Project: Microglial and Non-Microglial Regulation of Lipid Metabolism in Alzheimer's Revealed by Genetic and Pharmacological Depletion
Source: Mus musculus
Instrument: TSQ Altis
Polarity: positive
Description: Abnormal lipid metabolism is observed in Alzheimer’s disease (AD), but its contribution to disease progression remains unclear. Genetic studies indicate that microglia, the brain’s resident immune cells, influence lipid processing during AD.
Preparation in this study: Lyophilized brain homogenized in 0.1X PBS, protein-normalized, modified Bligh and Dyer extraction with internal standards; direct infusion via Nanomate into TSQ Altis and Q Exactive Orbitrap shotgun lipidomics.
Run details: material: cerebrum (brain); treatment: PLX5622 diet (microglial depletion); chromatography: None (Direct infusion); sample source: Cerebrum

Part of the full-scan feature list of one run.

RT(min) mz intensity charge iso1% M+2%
9.20 684.8 2.3e5 - - -
9.20 633.7 2.2e5 - - -
9.20 514.9 2.0e5 - - -
9.20 686.5 1.9e5 - - -
9.20 511.2 1.8e5 - - -
9.22 986.8 2.5e5 - - -
9.22 981.9 2.3e5 - - -
9.22 559.3 2.1e5 - - -
9.22 565.2 2.1e5 - - -
9.22 641.5 2.0e5 - - -
9.22 913.0 2.0e5 - - -
9.22 625.8 1.6e5 - - -
9.22 584.4 1.4e5 - - -
9.24 437.2 2.4e5 - - -
9.24 973.7 2.0e5 - - -
9.24 635.9 1.7e5 - - -
9.24 454.2 1.7e5 - - -
9.24 497.0 1.7e5 - - -
9.24 400.3 1.7e5 - - -
9.24 406.2 1.5e5 - - -
9.26 947.9 2.4e5 - - -
9.26 981.1 2.1e5 - - -
9.26 658.5 1.9e5 - - -
9.26 614.2 1.9e5 - - -
9.28 952.9 2.6e5 - - -
9.28 941.8 2.6e5 - - -
9.28 554.0 2.6e5 - - -
9.28 389.1 2.3e5 - - -
9.28 891.8 2.1e5 - - -
9.28 485.2 1.9e5 - - -
9.28 483.2 1.7e5 - - -
9.31 976.2 2.5e5 - - -
9.31 476.9 2.4e5 - - -
9.31 666.5 2.2e5 - - -
9.31 616.5 2.2e5 - - -
9.31 639.5 1.9e5 - - -
9.31 518.3 1.9e5 - - -
9.31 644.5 1.7e5 - - -
9.33 551.0 2.7e5 - - -
9.33 668.5 2.6e5 - - -
9.33 990.8 2.6e5 - - -
9.33 928.1 2.4e5 - - -
9.33 677.1 2.4e5 - - -
9.33 612.8 2.2e5 - - -
9.33 591.0 2.1e5 - - -
9.33 471.1 2.0e5 - - -
9.33 552.5 1.8e5 - - -
9.35 596.9 2.6e5 - - -
9.35 486.3 2.6e5 - - -
9.35 992.7 2.5e5 - - -
9.35 637.3 2.5e5 - - -
9.35 530.1 2.4e5 - - -
9.35 980.6 2.3e5 - - -
9.35 619.2 2.3e5 - - -
9.35 506.3 1.6e5 - - -
9.37 965.5 2.2e5 - - -
9.37 458.2 2.0e5 - - -
9.37 520.3 1.8e5 - - -
9.37 585.3 1.7e5 - - -
9.39 686.1 2.6e5 - - -
9.39 984.5 2.6e5 - - -
9.39 999.4 2.5e5 - - -
9.39 661.9 2.4e5 - - -
9.39 956.5 2.4e5 - - -
9.39 685.7 2.3e5 - - -
9.39 443.2 2.3e5 - - -
9.39 703.3 2.3e5 - - -
9.39 995.3 2.2e5 - - -
9.39 495.9 2.1e5 - - -
9.39 514.2 2.0e5 - - -
9.39 577.4 1.8e5 - - -
9.39 473.2 1.6e5 - - -
9.41 938.1 2.7e5 - - -
9.41 893.5 2.7e5 - - -
9.41 926.7 2.4e5 - - -
9.41 998.4 2.3e5 - - -
9.41 969.7 2.3e5 - - -
9.41 583.4 2.2e5 - - -
9.41 613.6 2.1e5 - - -
9.41 560.3 2.1e5 - - -
9.41 513.1 1.8e5 - - -
9.44 633.2 2.6e5 - - -
9.44 403.2 2.5e5 - - -
9.44 970.2 2.4e5 - - -
9.44 987.3 2.1e5 - - -
9.44 643.3 1.9e5 - - -
9.44 611.8 1.9e5 - - -
9.44 410.2 1.6e5 - - -
9.46 719.8 2.7e5 - - -
9.46 881.2 2.5e5 - - -
9.46 975.1 2.2e5 - - -
9.46 919.4 2.1e5 - - -
9.46 953.1 2.1e5 - - -
9.46 498.9 2.0e5 - - -
9.46 544.3 2.0e5 - - -
9.46 918.1 1.8e5 - - -
9.46 556.9 1.5e5 - - -
9.48 670.5 2.6e5 - - -
9.48 942.5 2.5e5 - - -
9.48 394.2 2.1e5 - - -
